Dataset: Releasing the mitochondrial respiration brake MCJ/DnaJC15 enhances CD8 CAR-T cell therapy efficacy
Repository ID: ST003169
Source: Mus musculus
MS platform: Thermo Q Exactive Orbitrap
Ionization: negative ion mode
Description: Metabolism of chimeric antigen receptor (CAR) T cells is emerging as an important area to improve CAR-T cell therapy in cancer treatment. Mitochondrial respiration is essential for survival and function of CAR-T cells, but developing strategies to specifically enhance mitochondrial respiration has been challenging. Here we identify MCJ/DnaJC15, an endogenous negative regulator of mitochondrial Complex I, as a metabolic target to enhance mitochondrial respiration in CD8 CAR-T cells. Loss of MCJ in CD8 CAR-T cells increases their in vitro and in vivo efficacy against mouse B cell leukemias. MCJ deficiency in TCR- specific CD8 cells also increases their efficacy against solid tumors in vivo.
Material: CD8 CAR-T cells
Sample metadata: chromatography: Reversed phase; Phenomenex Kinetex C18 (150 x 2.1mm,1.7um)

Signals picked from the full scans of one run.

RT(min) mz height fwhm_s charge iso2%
2.83 514.359 7.2e4 5 - -
2.83 223.098 6.5e4 17 - -
2.83 212.979 5.3e4 4 - -
2.84 155.866 8.4e4 5 - -
2.84 145.051 6.7e4 8 - -
2.84 944.459 6.2e4 5 - -
2.84 102.957 5.8e4 8 - -
2.84 100.961 5.2e4 2 - -
2.84 201.906 5.0e4 4 - -
2.84 822.649 6.2e4 8 - -
2.85 341.196 6.2e4 2 - -
2.85 761.581 5.7e4 7 - -
2.85 112.999 5.5e4 5 - -
2.85 538.387 5.1e4 4 - -
2.85 80.002 5.1e4 2 - -
2.85 375.277 1.5e5 6 - -
2.85 715.610 7.7e4 6 - -
2.85 367.244 6.3e4 5 - -
2.85 94.925 5.8e4 9 - -
2.85 78.986 5.7e4 8 - -
2.86 389.293 5.3e5 4 - -
2.86 394.333 1.6e5 6 - -
2.86 411.348 1.1e5 4 - -
2.86 227.093 6.5e4 2 - -
2.86 573.520 5.8e4 2 - -
2.86 367.246 5.5e4 4 - -
2.86 93.001 5.1e4 2 - -
2.86 365.247 1.8e5 4 - -
2.86 185.118 7.1e4 4 - -
2.86 315.181 5.4e4 3 - -
2.86 163.040 5.3e4 6 - -
2.87 183.066 6.4e4 6 - -
2.87 153.092 5.3e4 7 - -
2.87 369.268 1.1e5 3 - -
2.87 389.335 7.1e4 3 - -
2.87 888.558 6.9e4 2 - -
2.87 445.372 6.0e4 4 - -
2.87 545.406 5.7e4 2 - -
2.87 595.370 5.7e4 3 - -
2.87 175.080 5.2e4 5 - -
2.87 887.549 7.0e4 9 - -
2.87 144.923 6.2e4 5 - -
2.87 73.030 5.6e4 8 - -
2.87 137.036 5.3e4 9 - -
2.88 375.277 1.3e5 2 - -
2.88 365.249 1.3e5 29 - -
2.88 100.004 6.3e4 12 - -
2.88 142.981 6.3e4 3 - -
2.88 215.051 5.8e4 8 - -
2.88 93.824 5.7e4 3 - -
2.88 273.098 5.5e4 6 - -
2.88 116.035 5.5e4 14 - -
2.88 217.108 5.0e4 3 - -
2.89 375.309 1.2e5 1 - -
2.89 389.341 8.9e4 12 - -
2.89 557.497 7.7e4 3 - -
2.89 371.138 6.4e4 6 - -
2.89 512.290 6.1e4 16 - -
2.89 143.108 6.0e4 1 - -
2.89 891.542 5.4e4 8 - -
2.89 433.334 5.3e4 3 - -
2.89 213.077 5.2e4 2 - -
2.89 405.304 5.0e4 6 - -
2.89 82.972 5.0e4 4 - -
2.89 367.270 2.3e5 7 - -
2.89 395.293 1.4e5 7 - -
2.89 134.897 7.2e4 3 - -
2.90 267.144 5.4e4 5 - -
2.90 367.269 2.4e5 23 - -
2.90 305.249 9.5e4 2 - -
2.90 151.040 6.5e4 6 - -
2.90 365.253 5.3e4 2 - -
2.91 389.294 3.3e5 6 - -
2.91 369.268 9.9e4 3 - -
2.91 818.591 8.9e4 7 - -
2.91 794.498 8.1e4 4 - -
2.91 342.173 6.6e4 3 - -
2.91 731.436 6.5e4 4 - -
2.91 417.304 5.4e4 3 - -
2.91 227.129 6.7e4 11 - -
2.91 79.957 6.1e4 3 - -
2.91 93.824 5.2e4 25 - -
2.92 431.390 8.5e4 4 - -
2.92 215.129 6.0e4 5 - -
2.92 134.035 5.4e4 4 - -
2.92 261.057 5.4e4 5 - -
2.92 128.960 5.2e4 4 - -
2.92 786.610 5.2e4 1 - -
2.92 802.560 5.0e4 11 - -
2.92 75.009 8.7e4 4 - -
2.92 638.367 6.5e4 12 - -
2.92 137.987 5.8e4 4 - -
2.92 375.277 1.1e5 2 - -
2.92 207.106 1.0e5 1 - -
2.92 134.897 6.7e4 2 - -
2.92 237.099 6.5e4 9 - -
2.92 167.071 6.3e4 6 - -
2.92 313.238 5.5e4 3 - -
2.92 140.986 5.4e4 8 - -
2.92 618.484 5.2e4 5 - -
2.92 514.359 5.2e4 2 - -
2.93 95.025 5.1e4 1 - -
2.93 248.973 7.2e4 9 - -
2.93 390.330 5.7e4 3 - -
2.94 192.083 1.1e5 4 - -
2.94 687.579 6.1e4 7 - -
2.94 769.502 5.9e4 10 - -
2.94 538.377 1.1e5 2 - -
2.94 381.337 7.6e4 4 - -
2.94 199.134 5.5e4 3 - -
2.95 375.277 1.1e5 2 - -
2.95 341.196 6.5e4 10 - -
2.95 516.391 1.4e5 9 1 -
2.95 143.035 8.2e4 3 - -
2.95 700.529 6.8e4 6 - -
2.95 257.139 5.1e4 8 - -
2.95 762.565 5.0e4 6 - -
2.96 365.280 9.3e4 11 - -
2.96 352.206 6.9e4 4 - -
2.96 139.040 5.9e4 13 - -
2.96 145.087 5.8e4 4 - -
2.96 126.965 5.2e5 20 - -
2.96 417.322 5.3e4 8 - -
2.96 344.173 5.9e4 4 - -
2.97 102.957 6.9e4 5 - -
2.97 180.034 2.3e5 1 - -
2.97 585.360 6.7e4 10 - -
2.97 572.329 5.4e4 5 - -
2.97 873.162 5.1e4 4 - -
2.98 207.106 1.2e5 6 - -
2.98 160.943 6.8e4 10 - -
2.98 119.035 5.3e4 2 - -
2.98 158.082 5.1e4 9 - -
2.98 369.268 1.0e5 5 - -
2.99 135.895 5.2e5 15 - -
2.99 87.009 3.2e5 1 - -
2.99 99.926 2.6e5 10 - -
2.99 97.328 1.3e5 2 - -
2.99 134.897 7.5e4 3 - -
2.99 321.174 5.8e4 5 - -
2.99 398.258 5.1e4 4 - -
3.00 180.034 2.5e5 2 - -
3.00 79.957 6.6e4 4 - -
3.00 744.140 1.1e5 5 - -
3.00 389.288 1.0e5 3 - -
3.00 742.539 6.5e4 14 - -
3.00 378.301 6.1e4 3 - -
3.00 373.297 6.1e4 7 - -
3.00 82.041 5.7e4 7 - -
3.00 273.134 5.1e4 9 - -
3.00 313.239 5.0e4 2 - -
3.01 331.264 8.3e4 3 - -
3.01 227.129 7.4e4 7 - -
3.01 87.009 3.5e5 12 - -
3.01 160.911 1.1e5 10 - -
3.01 597.528 8.2e4 3 - -
3.01 277.145 7.1e4 8 - -
3.01 169.051 6.6e4 9 - -
3.01 213.077 5.7e4 6 - -
3.01 352.207 5.2e4 3 - -
3.01 389.340 5.0e4 5 - -
3.01 389.293 3.1e5 10 - -
3.01 869.165 1.3e5 7 1 -
3.01 303.233 1.1e5 6 - -
3.01 375.278 1.0e5 5 - -
3.01 745.138 7.4e4 6 - -
3.01 887.549 6.6e4 3 - -
3.01 111.045 5.8e4 18 - -
3.01 568.362 5.8e4 6 - -
3.01 762.565 5.6e4 6 - -
3.01 405.304 5.3e4 5 - -
3.02 267.233 2.3e5 6 - -
3.02 178.067 1.8e5 3 - -
3.02 617.482 1.3e5 4 - -
3.02 872.164 8.7e4 6 - -
3.02 538.386 6.8e4 2 - -
3.02 881.514 6.3e4 3 - -
3.02 137.987 6.2e4 2 - -
3.02 726.544 6.2e4 15 - -
3.02 137.036 5.0e4 10 - -
3.02 98.949 3.8e5 49 - -
3.02 743.139 1.6e5 8 - -
3.02 375.309 8.1e4 2 - -
3.02 95.976 7.4e4 15 - -
3.02 145.051 7.2e4 5 - -
3.02 614.358 6.8e4 21 - -
3.02 199.134 6.3e4 3 - -
3.02 84.009 6.3e4 15 - -
3.02 98.025 5.6e4 19 - -
3.02 812.508 5.4e4 2 - -
3.02 896.185 5.3e4 2 - -
3.03 78.986 5.5e4 14 - -
3.03 134.897 6.8e4 2 - -
3.03 747.519 5.6e4 4 - -
3.03 652.383 5.0e4 2 - -
3.04 871.164 9.9e4 8 - -
3.04 890.539 8.1e4 11 - -
3.04 539.390 5.7e4 2 - -
3.04 143.991 5.6e4 11 - -
3.05 158.912 1.1e5 41 - -
3.05 117.933 7.9e4 6 - -
3.05 79.030 5.2e4 10 - -
3.05 112.999 5.0e4 3 - -
3.05 180.034 2.7e5 5 - -
3.05 369.268 9.4e4 4 - -
3.06 342.173 1.0e5 4 - -
3.06 521.387 9.9e4 5 - -
3.06 389.335 6.8e4 7 - -
3.06 167.071 6.4e4 2 - -
3.06 213.150 5.9e4 15 - -
3.06 389.274 5.7e4 12 - -
3.06 451.325 5.6e4 3 - -
3.06 341.270 5.3e4 4 - -
3.06 199.090 6.0e4 3 - -
3.06 79.957 5.7e4 6 - -
3.06 321.211 5.5e4 3 - -
3.06 905.559 7.4e4 6 - -
3.06 445.371 5.2e4 10 - -
3.06 821.516 5.2e4 4 - -
3.06 823.645 5.0e4 3 - -
3.07 311.296 2.2e5 6 1 -
3.07 97.328 1.3e5 5 - -
3.07 641.591 7.3e4 6 - -
3.07 213.015 6.6e4 9 - -
3.07 509.386 5.9e4 11 - -
3.07 313.239 5.8e4 5 - -
3.07 306.196 5.5e4 2 - -
3.07 786.672 5.1e4 2 - -
3.07 273.098 5.0e4 6 - -
3.07 207.106 1.3e5 4 - -
3.07 159.942 1.3e5 6 - -
3.07 134.897 1.0e5 2 - -
3.07 795.519 5.8e4 14 1 -
3.07 237.099 5.3e4 6 - -
3.08 389.295 2.6e5 11 - -
3.08 618.484 5.2e4 4 - -
3.08 375.277 8.0e4 3 - -
3.09 94.981 1.8e5 33 - -
3.09 731.436 6.4e4 2 - -
3.09 633.528 6.3e4 7 - -
3.09 146.035 6.0e4 22 - -
3.09 488.271 5.7e4 11 - -
3.09 352.206 5.3e4 3 - -
3.09 135.895 6.2e5 8 - -
3.09 141.018 3.8e5 1 - -
3.09 365.280 1.1e5 6 - -
3.09 75.009 7.3e4 8 - -
3.09 572.328 6.8e4 4 - -
3.09 611.384 5.8e4 3 - -
3.09 245.103 5.4e4 10 - -
3.09 140.986 5.3e4 7 - -
3.10 259.119 7.6e4 8 - -
3.10 120.032 2.2e5 41 - -
3.10 201.906 5.3e4 5 - -
3.10 790.595 5.2e4 3 - -
3.11 495.318 1.0e5 4 - -
3.11 135.043 6.7e4 15 - -
3.11 323.220 1.5e5 4 - -
3.11 134.897 1.2e5 2 - -
3.11 663.506 1.1e5 4 1 -
3.11 146.912 6.1e4 4 - -
3.11 370.262 6.0e4 5 - -
3.11 402.946 5.9e4 3 - -
3.11 341.196 5.2e4 10 - -
3.11 137.987 5.1e4 14 - -
3.12 730.628 3.7e5 4 - -
3.12 337.236 3.2e5 4 1 -
3.12 301.238 2.6e5 4 1 -
3.12 155.035 6.1e4 14 - -
3.12 65.059 3.7e5 4 - -
3.12 511.473 3.7e5 3 1 -
3.12 561.438 2.9e5 4 1 -
3.12 180.034 2.6e5 10 - -
3.12 351.221 2.5e5 4 - -
3.12 313.192 1.4e5 4 - -
3.12 65.170 1.2e5 4 - -
3.12 789.592 9.2e4 4 - -
3.12 394.299 9.0e4 14 - -
3.12 588.528 8.4e4 5 - -
3.12 223.098 7.5e4 6 - -
3.12 539.390 7.0e4 1 - -
3.12 317.251 7.0e4 4 - -
3.12 267.144 6.1e4 19 - -
3.12 311.163 5.3e4 2 - -
3.12 343.177 5.1e4 16 - -
3.13 291.210 1.0e5 4 - -
3.13 100.926 6.3e4 3 - -
3.13 227.015 6.1e4 15 - -
3.13 729.625 6.2e5 5 - -
3.13 241.108 6.3e4 31 - -
3.14 135.971 4.2e5 34 - -
3.14 257.240 4.0e5 4 - -
3.14 533.455 1.0e5 3 - -
3.14 141.019 6.8e4 2 - -
3.14 393.296 3.4e5 51 - -
3.14 731.630 1.3e5 4 1 -
3.14 863.505 6.3e4 3 - -
3.14 212.999 5.3e4 14 - -
3.15 748.528 7.1e4 8 - -
3.15 785.670 5.7e4 3 - -
3.15 139.007 5.2e4 6 - -
3.15 253.217 5.2e4 2 - -
3.15 80.917 3.9e5 26 - -
3.15 283.068 8.4e4 9 - -
3.15 173.118 7.1e4 26 - -
3.15 279.164 5.9e4 9 - -
3.15 389.283 5.7e4 2 - -
3.16 611.544 3.4e5 4 1 -
3.16 68.996 1.3e5 27 - -
3.16 134.897 1.1e5 2 - -
3.16 115.921 7.4e4 23 - -
3.16 755.641 5.9e4 2 - -
3.16 369.269 1.4e5 2 - -
3.16 887.548 5.0e4 2 - -
3.17 97.328 9.6e4 5 - -
3.17 760.512 5.1e4 3 - -
3.18 126.965 5.0e5 7 - -
3.18 199.170 5.0e4 9 - -
3.18 134.897 9.4e4 1 - -
3.19 375.278 8.4e4 12 - -
3.19 229.145 7.3e4 5 - -
3.19 321.211 6.4e4 5 - -
3.19 215.129 5.0e4 6 - -
3.19 539.391 5.0e4 1 - -
3.19 702.597 6.4e4 6 - -
3.19 389.292 2.3e5 8 - -
3.19 207.106 1.3e5 9 - -
3.19 375.310 6.8e4 2 - -
3.19 538.387 6.3e4 4 - -
3.19 890.540 5.7e4 4 - -
3.19 446.242 5.3e4 2 - -
3.20 273.075 6.6e4 20 - -
3.20 143.108 5.2e4 2 - -
3.21 112.986 5.6e5 1 - -
3.21 79.957 7.5e4 8 - -
3.21 785.670 6.0e4 5 - -
3.21 249.083 5.8e4 2 - -
3.21 369.268 1.0e5 4 - -
3.21 134.897 9.4e4 2 - -
3.21 100.004 5.6e4 10 - -
3.22 201.958 1.6e5 9 - -
3.22 83.025 1.1e5 6 - -
3.22 227.129 6.2e4 6 - -
3.22 222.121 5.8e4 15 - -
3.22 136.899 5.7e4 6 - -
3.22 161.914 5.4e5 22 - -
3.22 342.173 1.1e5 10 - -
3.23 112.986 5.6e5 1 - -
3.23 183.066 5.2e4 3 - -
3.23 159.939 5.7e5 34 - -
3.23 344.175 8.9e4 8 - -
3.23 201.906 7.1e4 6 - -
3.23 213.150 5.5e4 2 - -
3.24 255.088 1.7e5 3 - -
3.24 256.846 7.8e4 9 - -
3.24 327.164 5.0e4 4 - -
3.24 79.030 6.8e4 2 - -
3.24 146.912 5.3e4 7 - -
3.24 116.938 5.2e4 6 - -
3.24 704.569 5.0e4 4 - -
3.25 135.042 6.6e4 11 - -
3.25 539.390 5.8e4 3 - -
3.25 270.797 5.2e4 5 - -
3.25 134.897 1.0e5 3 - -
3.25 369.268 7.9e4 4 - -
3.25 78.986 5.4e4 5 - -
3.26 403.306 9.6e4 4 - -
3.26 347.094 9.4e4 14 - -
3.26 202.970 8.9e4 15 - -
3.26 134.865 7.1e4 13 - -
3.26 273.098 5.2e4 3 - -
3.26 112.986 5.6e5 3 - -
3.26 72.943 1.1e5 18 - -
3.26 394.281 9.3e4 5 - -
3.26 218.852 8.0e4 17 - -
3.26 115.076 5.0e4 7 - -
3.27 135.895 5.9e5 2 - -
3.27 344.170 6.9e4 4 - -
3.28 417.322 2.3e5 5 1 -
3.28 389.293 2.1e5 9 - -
3.28 599.544 7.5e4 5 - -
3.28 277.144 5.9e4 1 - -
3.28 393.278 3.4e5 5 - -
3.28 217.854 3.3e5 30 - -
3.28 342.178 2.5e5 12 - -
3.28 174.887 8.6e4 8 - -
3.28 215.051 7.5e4 3 - -
3.28 397.954 6.0e4 8 - -
3.29 409.291 6.2e4 15 - -
3.29 137.036 5.0e4 8 - -
3.29 209.118 5.0e4 4 - -
3.29 400.949 1.5e5 4 - -
3.29 766.539 5.1e4 4 - -
3.30 112.986 5.8e5 2 - -
3.30 395.275 1.2e5 5 - -
3.30 261.057 8.3e4 5 - -
3.30 369.268 9.7e4 2 - -
3.30 141.019 8.7e4 10 - -
3.31 399.948 4.9e5 7 - -
3.31 78.919 3.6e5 10 - -
